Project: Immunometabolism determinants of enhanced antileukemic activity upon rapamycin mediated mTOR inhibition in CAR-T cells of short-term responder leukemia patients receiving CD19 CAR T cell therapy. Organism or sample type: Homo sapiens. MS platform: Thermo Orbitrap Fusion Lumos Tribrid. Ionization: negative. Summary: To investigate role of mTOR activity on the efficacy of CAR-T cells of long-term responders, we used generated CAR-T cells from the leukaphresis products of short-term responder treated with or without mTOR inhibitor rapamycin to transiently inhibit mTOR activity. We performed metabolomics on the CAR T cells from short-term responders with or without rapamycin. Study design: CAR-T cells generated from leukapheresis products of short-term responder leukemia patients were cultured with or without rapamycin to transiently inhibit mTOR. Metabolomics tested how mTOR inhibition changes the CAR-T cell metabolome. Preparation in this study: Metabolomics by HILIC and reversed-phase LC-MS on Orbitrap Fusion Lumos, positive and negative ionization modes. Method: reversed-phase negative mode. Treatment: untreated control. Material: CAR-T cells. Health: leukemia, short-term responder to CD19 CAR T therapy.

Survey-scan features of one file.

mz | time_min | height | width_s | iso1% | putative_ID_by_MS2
144.9234 | 16.01 | 1.1e7 | 8 | - |
100.9336 | 16.01 | 9.7e6 | 19 | - |
132.9234 | 16.01 | 5.4e6 | 58 | - |
145.9236 | 16.01 | 1.3e6 | 54 | - |
101.9338 | 16.01 | 1.1e6 | 58 | - |
259.0008 | 16.02 | 9.4e5 | 99 | - |
419.0327 | 16.05 | 9.1e5 | 110 | - |
241.0105 | 16.05 | 8.7e5 | 93 | - |
116.9285 | 16.09 | 9.5e6 | 5 | - |
291.0073 | 16.11 | 9.0e5 | 105 | - |
373.0103 | 16.12 | 1.8e6 | 223 | - |
451.0391 | 16.15 | 7.7e5 | 116 | - |
405.0169 | 16.16 | 2.2e6 | 96 | - |
358.9948 | 16.18 | 1.9e6 | 88 | - |
453.3952 | 16.29 | 9.9e5 | 7 | 28 |
391.0011 | 16.34 | 2.4e6 | 65 | 11 |
351.0077 | 16.34 | 1.2e6 | 95 | - |
354.9833 | 16.34 | 7.6e5 | 67 | - |
423.3845 | 16.50 | 1.3e6 | 7 | 29 |
371.0141 | 16.52 | 1.1e6 | 93 | - |
463.0218 | 16.54 | 8.6e5 | 103 | - |
418.9961 | 16.55 | 1.7e6 | 61 | - |
339.0072 | 16.55 | 1.4e6 | 99 | - |
384.9930 | 16.55 | 9.3e5 | 58 | - |
374.9893 | 16.55 | 7.9e5 | 94 | - |
325.1843 | 16.56 | 2.7e6 | 28 | 22 | C18H29O3S-
368.9985 | 16.56 | 1.5e6 | 94 | - |
445.0117 | 16.59 | 8.1e5 | 100 | - |
356.9984 | 16.60 | 2.0e6 | 32 | - |
403.0207 | 16.60 | 1.1e6 | 85 | - |
453.0181 | 16.60 | 1.0e6 | 69 | - |
403.0015 | 16.60 | 1.0e6 | 68 | - |
449.0060 | 16.60 | 1.0e6 | 76 | - |
324.9919 | 16.60 | 9.8e5 | 94 | - |
471.0087 | 16.60 | 9.2e5 | 80 | - |
529.0304 | 16.60 | 8.6e5 | 99 | - |
423.0078 | 16.61 | 2.5e6 | 51 | - |
339.1999 | 16.61 | 1.6e6 | 24 | - |
389.0049 | 16.61 | 1.5e6 | 68 | - |
421.0117 | 16.61 | 1.4e6 | 57 | - |
469.0295 | 16.61 | 1.4e6 | 97 | - |
307.0000 | 16.61 | 1.2e6 | 88 | - |
383.0140 | 16.61 | 1.1e6 | 119 | - |
376.9855 | 16.61 | 1.1e6 | 32 | - |
406.9962 | 16.61 | 1.0e6 | 63 | - |
499.0028 | 16.61 | 9.5e5 | 34 | - |
344.9968 | 16.61 | 8.9e5 | 26 | - |
370.9948 | 16.61 | 8.4e5 | 96 | - |
350.9887 | 16.61 | 8.4e5 | 47 | - |
382.9954 | 16.61 | 8.2e5 | 68 | - |
286.9932 | 16.61 | 8.0e5 | 93 | - |
435.0272 | 16.61 | 7.7e5 | 60 | - |
343.0004 | 16.61 | 7.7e5 | 70 | - |
367.0018 | 16.62 | 1.1e6 | 91 | - |
365.0043 | 16.62 | 8.1e5 | 95 | - |
493.0120 | 16.62 | 7.8e5 | 90 | - |
447.0088 | 16.62 | 7.7e5 | 97 | - |
399.0083 | 16.64 | 1.0e6 | 96 | - |
302.9879 | 16.64 | 7.7e5 | 71 | - |
408.9923 | 16.65 | 1.2e6 | 33 | - |
355.0004 | 16.65 | 8.7e5 | 95 | - |
463.0024 | 16.65 | 7.9e5 | 97 | - |
401.0052 | 16.66 | 1.7e6 | 102 | - |
451.0023 | 16.66 | 1.6e6 | 63 | - |
386.9895 | 16.66 | 1.2e6 | 70 | - |
481.0122 | 16.66 | 1.1e6 | 61 | - |
415.0210 | 16.66 | 1.0e6 | 113 | - |
439.0024 | 16.66 | 1.0e6 | 55 | - |
447.0274 | 16.66 | 9.9e5 | 107 | - |
413.0052 | 16.66 | 9.4e5 | 96 | - |
322.9940 | 16.66 | 8.7e5 | 98 | - |
334.9950 | 16.66 | 8.5e5 | 98 | - |
500.9990 | 16.66 | 8.3e5 | 74 | - |
466.9963 | 16.66 | 8.1e5 | 51 | - |
537.0174 | 16.66 | 8.0e5 | 112 | - |
416.9996 | 16.67 | 1.1e6 | 76 | - |
280.9837 | 16.67 | 7.7e5 | 23 | - |
311.1688 | 16.68 | 3.1e6 | 20 | 19 | C17H27O3S-
265.1478 | 16.68 | 2.9e6 | 63 | 14 | C12H26O4S [M-H]-
433.0116 | 16.68 | 1.6e6 | 92 | - |
437.0233 | 16.68 | 1.6e6 | 94 | - |
465.0178 | 16.68 | 1.6e6 | 91 | - |
468.9925 | 16.68 | 8.3e5 | 35 | - |
485.0244 | 16.68 | 8.2e5 | 76 | - |
380.9983 | 16.68 | 7.9e5 | 90 | - |
440.9986 | 16.69 | 1.3e6 | 36 | - |
515.0144 | 16.69 | 1.2e6 | 39 | - |
547.0209 | 16.69 | 9.4e5 | 36 | - |
435.0079 | 16.69 | 9.3e5 | 76 | - |
503.0150 | 16.69 | 8.8e5 | 36 | - |
415.0024 | 16.69 | 8.3e5 | 91 | - |
461.0059 | 16.69 | 8.0e5 | 94 | - |
430.9960 | 16.69 | 7.9e5 | 73 | - |
473.0046 | 16.70 | 1.2e6 | 36 | - |
519.0265 | 16.70 | 9.6e5 | 110 | - |
455.0141 | 16.71 | 2.0e6 | 67 | - |
487.0202 | 16.71 | 1.4e6 | 71 | - |
497.0241 | 16.71 | 1.3e6 | 71 | - |
431.0152 | 16.71 | 9.3e5 | 95 | - |
501.0359 | 16.71 | 8.7e5 | 100 | - |
533.0052 | 16.71 | 7.9e5 | 72 | - |
479.0336 | 16.71 | 7.7e5 | 100 | - |
483.0084 | 16.72 | 1.4e6 | 72 | - |
513.0183 | 16.72 | 8.1e5 | 94 | - |
505.0111 | 16.73 | 9.9e5 | 111 | - |
112.9856 | 16.74 | 8.2e6 | 218 | - | C2F3O2-
248.9604 | 16.78 | 1.3e6 | 20 | - |
316.9480 | 16.80 | 1.0e6 | 18 | - |
328.9039 | 16.90 | 1.0e6 | 12 | - |
260.9162 | 16.91 | 1.0e6 | 10 | - |
192.9288 | 16.93 | 3.4e6 | 11 | 4 |
146.9233 | 16.93 | 2.3e6 | 11 | - |
158.9786 | 16.93 | 2.0e6 | 8 | 12 |
342.8550 | 16.93 | 1.4e6 | 7 | 9 |
102.9335 | 16.93 | 7.7e5 | 10 | - |
340.8595 | 16.94 | 1.8e6 | 7 | - |
148.9188 | 16.94 | 9.4e5 | 11 | - |
174.9561 | 16.99 | 7.7e6 | 12 | 3 |
322.8870 | 16.99 | 1.2e6 | 7 | - |
242.9435 | 16.99 | 1.1e6 | 15 | - |
173.9262 | 16.99 | 8.5e5 | 17 | - |
804.5761 | 17.06 | 1.8e6 | 26 | 50 |
830.5917 | 17.06 | 8.5e5 | 24 | - | C44H84NO8P [M+HCOO]-
231.9317 | 17.08 | 1.2e6 | 39 | - |
215.8685 | 17.83 | 2.2e6 | 71 | 1 |
146.9659 | 17.90 | 1.6e6 | 13 | - |
243.8993 | 17.90 | 1.1e6 | 5 | - |
252.9163 | 17.90 | 7.7e5 | 10 | 4 |
115.9208 | 17.92 | 9.2e5 | 13 | - |
144.9235 | 17.92 | 9.1e5 | 13 | - |
197.8081 | 17.96 | 1.0e7 | 6 | 2 |
195.8112 | 17.96 | 8.1e6 | 6 | - |
205.8398 | 17.96 | 3.9e6 | 10 | 2 |
209.8338 | 17.96 | 1.2e6 | 10 | - |
255.8223 | 17.96 | 1.0e6 | 6 | - |
201.8021 | 17.96 | 1.0e6 | 5 | - |
257.8193 | 17.96 | 9.8e5 | 6 | - |
134.8947 | 17.96 | 7.6e5 | 10 | - |
116.9285 | 17.97 | 1.8e7 | 8 | 0 |
117.9286 | 17.97 | 2.1e6 | 8 | 8 |
216.8538 | 17.97 | 1.2e6 | 6 | - |
114.9342 | 17.97 | 9.1e5 | 8 | - |
243.8993 | 18.01 | 8.1e5 | 4 | - |
144.9919 | 18.17 | 7.6e5 | 25 | 4 |
116.9285 | 18.33 | 2.4e6 | 50 | - |
225.8974 | 18.33 | 1.8e6 | 83 | - |
352.8536 | 18.34 | 9.3e5 | 64 | - |
116.9286 | 19.14 | 1.3e6 | 43 | - |
